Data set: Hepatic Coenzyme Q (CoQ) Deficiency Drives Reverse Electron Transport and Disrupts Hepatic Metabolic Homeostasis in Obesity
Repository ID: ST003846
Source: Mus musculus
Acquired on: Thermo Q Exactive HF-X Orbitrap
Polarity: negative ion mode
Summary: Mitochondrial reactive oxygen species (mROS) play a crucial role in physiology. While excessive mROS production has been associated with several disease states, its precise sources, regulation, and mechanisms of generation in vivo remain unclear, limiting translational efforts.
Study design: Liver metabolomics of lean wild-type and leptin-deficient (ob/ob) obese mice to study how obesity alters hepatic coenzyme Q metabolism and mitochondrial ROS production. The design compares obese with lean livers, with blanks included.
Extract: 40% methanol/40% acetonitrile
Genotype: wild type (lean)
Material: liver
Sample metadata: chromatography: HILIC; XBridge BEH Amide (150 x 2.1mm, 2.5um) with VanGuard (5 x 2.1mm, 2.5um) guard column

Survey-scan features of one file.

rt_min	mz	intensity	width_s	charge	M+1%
9.11	224.948	2.5e4	10	-	-
9.11	277.875	2.5e4	7	-	-
9.11	142.979	2.3e4	11	-	-
9.11	202.982	2.2e4	7	-	-
9.11	111.020	2.2e4	12	-	-
9.11	299.933	1.8e4	8	-	-
9.14	376.856	1.8e5	7	1	25
9.14	317.923	1.5e5	10	1	19
9.14	298.933	1.3e5	10	-	-
9.14	156.943	1.2e5	11	-	-
9.14	374.861	1.1e5	8	1	25
9.14	177.949	1.0e5	11	-	-
9.14	301.908	8.2e4	8	-	-
9.14	296.883	7.3e4	10	-	-
9.14	256.923	7.2e4	10	-	-
9.14	299.912	6.1e4	8	-	-
9.14	317.889	4.9e4	8	-	-
9.14	262.949	4.0e4	7	-	-
9.14	254.927	3.2e4	10	-	-
9.14	202.946	3.1e4	11	-	-
9.14	436.823	3.0e4	6	-	-
9.14	282.039	2.8e4	6	-	-
9.14	215.937	2.2e4	12	-	-
9.14	400.893	1.9e4	7	-	-
9.14	282.955	1.5e4	5	-	-
9.16	314.894	1.6e5	7	-	-
9.16	260.953	1.6e5	8	-	-
9.16	312.898	1.5e5	7	-	-
9.16	235.920	9.2e4	8	-	-
9.16	200.986	8.8e4	13	-	-
9.16	294.888	5.7e4	7	-	-
9.16	297.937	5.0e4	10	-	-
9.16	198.990	4.8e4	15	-	-
9.16	372.864	4.4e4	6	-	-
9.16	311.015	4.3e4	4	-	-
9.16	295.941	4.2e4	10	-	-
9.16	175.953	4.1e4	17	-	-
9.16	260.089	4.1e4	7	-	-
9.16	315.893	3.3e4	10	-	-
9.16	258.957	2.8e4	19	-	-
9.16	261.952	2.6e4	10	-	-
9.16	340.926	2.3e4	8	-	-
9.16	338.930	2.1e4	11	-	-
9.16	313.898	2.1e4	21	-	-
9.16	315.927	2.0e4	18	-	-
9.16	336.935	1.7e4	11	-	-
9.16	203.056	1.5e4	30	-	-
9.18	115.004	1.8e5	11	-	-
9.18	147.030	8.8e4	21	-	-
9.18	420.997	6.1e4	6	-	-
9.18	292.892	4.1e4	20	-	-
9.18	161.046	3.5e4	18	-	-
9.18	114.921	3.1e4	11	-	-
9.18	211.002	3.0e4	6	-	-
9.18	159.894	3.0e4	18	-	-
9.18	98.956	3.0e4	10	-	-
9.21	427.014	1.8e5	6	-	-
9.21	156.913	1.6e5	11	-	-
9.21	300.049	1.1e5	6	-	-
9.21	401.007	7.9e4	4	-	-
9.21	509.017	4.7e4	6	-	-
9.21	324.027	4.3e4	6	-	-
9.21	503.000	4.0e4	6	-	-
9.21	158.911	3.9e4	13	-	-
9.21	321.131	3.9e4	10	-	-
9.21	442.979	3.9e4	6	-	-
9.21	448.996	3.9e4	6	-	-
9.21	310.903	2.8e4	17	-	-
9.23	114.902	2.9e4	14	-	-
9.25	210.029	1.4e5	5	-	-
9.25	78.959	1.1e5	5	-	-
9.25	292.946	4.5e4	34	-	-
9.25	233.925	2.9e4	16	-	-
9.25	404.971	1.5e4	14	-	-
9.28	487.101	1.8e5	5	-	-
9.28	204.971	1.4e5	17	-	-
9.28	232.980	1.2e5	16	-	-
9.28	246.982	7.8e4	19	-	-
9.28	162.960	7.1e4	17	-	-
9.28	270.943	5.6e4	16	-	-
9.28	188.940	5.0e4	17	-	-
9.28	155.947	4.5e4	14	-	-
9.28	286.974	4.1e4	16	-	-
9.28	428.027	4.0e4	5	-	-
9.28	103.004	4.0e4	17	-	-
9.28	228.932	3.9e4	16	-	-
9.28	569.104	3.1e4	5	-	-
9.28	310.935	2.7e4	10	-	-
9.28	144.976	2.4e4	10	-	-
9.28	235.954	2.1e4	16	-	-
9.28	256.962	2.1e4	14	-	-
9.28	352.946	2.1e4	17	-	-
9.28	141.048	1.6e4	21	-	-
9.28	294.904	1.5e4	14	-	-
9.30	369.022	1.2e5	5	-	-
9.30	451.026	2.8e4	4	-	-
9.30	221.031	1.9e4	14	-	-
9.30	178.984	1.6e4	20	-	-
9.32	129.020	1.2e5	13	-	-
9.32	85.030	6.6e4	15	-	-
9.32	197.994	2.5e4	16	-	-
9.34	240.871	1.8e5	20	-	-
9.34	273.891	1.7e5	11	1	18
9.34	234.873	1.3e5	20	-	-
9.34	238.870	1.2e5	21	-	-
9.34	237.872	1.1e5	20	-	-
9.34	609.013	9.9e4	6	-	-
9.34	282.021	6.9e4	6	-	-
9.34	242.873	6.6e4	20	-	-
9.34	236.871	6.4e4	20	-	-
9.34	239.872	6.0e4	21	-	-
9.34	195.914	4.5e4	13	-	-
9.34	208.935	3.1e4	17	-	-
9.34	630.995	3.1e4	6	-	-
9.34	111.009	3.1e4	13	-	-
9.34	273.039	3.0e4	6	-	-
9.34	691.017	2.9e4	6	-	-
9.34	663.017	2.9e4	5	-	-
9.34	669.034	2.9e4	6	-	-
9.34	351.869	2.5e4	11	-	-
9.34	318.849	2.2e4	18	-	-
9.34	243.028	2.1e4	5	-	-
9.34	316.848	1.8e4	16	-	-
9.34	315.849	1.7e4	12	-	-
9.37	118.927	9.5e4	7	-	-
9.37	162.894	5.7e4	25	-	-
9.37	255.881	5.6e4	31	-	-
9.37	156.895	3.0e4	25	-	-
9.37	161.894	2.0e4	29	-	-
9.37	126.905	2.0e4	47	-	-
9.37	158.893	1.9e4	23	-	-
9.40	114.934	1.6e5	18	-	-
9.40	177.904	5.2e4	11	-	-
9.40	160.893	3.4e4	25	-	-
9.40	164.896	2.2e4	20	-	-
9.42	273.884	1.8e5	15	1	7
9.42	274.879	1.3e5	14	-	-
9.42	134.895	9.9e4	12	-	-
9.42	103.957	9.7e4	57	-	-
9.42	289.068	7.6e4	5	-	-
9.42	176.896	7.5e4	14	-	-
9.42	144.916	7.4e4	20	1	10
9.42	274.873	6.9e4	5	-	-
9.42	216.854	5.3e4	8	-	-
9.42	178.885	5.2e4	6	-	-
9.42	237.953	5.0e4	15	-	-
9.42	314.931	3.6e4	18	-	-
9.42	141.921	3.1e4	21	-	-
9.42	187.906	3.0e4	18	-	-
9.42	100.926	2.8e4	18	-	-
9.42	189.041	2.8e4	9	-	-
9.42	136.892	2.7e4	12	-	-
9.42	218.943	2.3e4	17	-	-
9.42	430.834	2.3e4	12	1	34
9.42	171.911	2.2e4	14	-	-
9.42	154.028	2.0e4	7	-	-
9.42	234.959	1.7e4	17	-	-
9.44	216.929	1.4e5	11	-	-
9.44	350.861	1.3e5	14	1	25
9.44	196.905	9.4e4	14	1	15
9.44	260.976	8.5e4	28	-	-
9.44	282.958	6.9e4	28	-	-
9.44	176.936	6.3e4	12	-	-
9.44	252.925	5.7e4	12	-	-
9.44	254.959	5.2e4	21	-	-
9.44	88.988	4.7e4	16	-	-
9.44	336.888	4.6e4	9	-	-
9.44	276.941	4.5e4	30	-	-
9.44	270.889	4.1e4	17	-	-
9.44	314.906	3.7e4	11	-	-
9.44	260.893	3.6e4	11	-	-
9.44	234.914	3.6e4	12	-	-
9.44	198.918	3.5e4	14	-	-
9.44	197.895	3.4e4	6	-	-
9.44	240.948	2.8e4	26	-	-
9.44	254.914	2.3e4	11	-	-
9.44	428.839	2.0e4	13	-	-
9.44	118.952	1.8e4	14	-	-
9.44	312.892	1.8e4	9	-	-
9.44	320.914	1.7e4	15	-	-
9.44	198.984	1.7e4	17	-	-
9.48	175.025	1.0e5	6	-	-
9.48	298.932	5.0e4	13	-	-
9.48	157.015	2.2e4	5	-	-
9.48	358.870	1.9e4	8	-	-
9.48	194.858	1.8e4	14	-	-
9.48	336.879	1.7e4	12	-	-
9.50	200.955	4.4e4	26	-	-
9.50	194.938	2.1e4	25	-	-
9.50	96.952	1.7e4	20	-	-
9.50	304.940	1.6e4	30	-	-
9.50	342.896	1.6e4	19	-	-
9.52	357.000	2.5e4	7	-	-
9.52	378.982	2.4e4	7	-	-
9.55	275.125	1.4e5	8	-	-
9.55	337.083	4.8e4	7	-	-
9.55	341.026	2.3e4	7	-	-
9.58	222.015	1.7e5	8	-	-
9.58	259.971	8.7e4	8	-	-
9.58	237.989	6.8e4	8	-	-
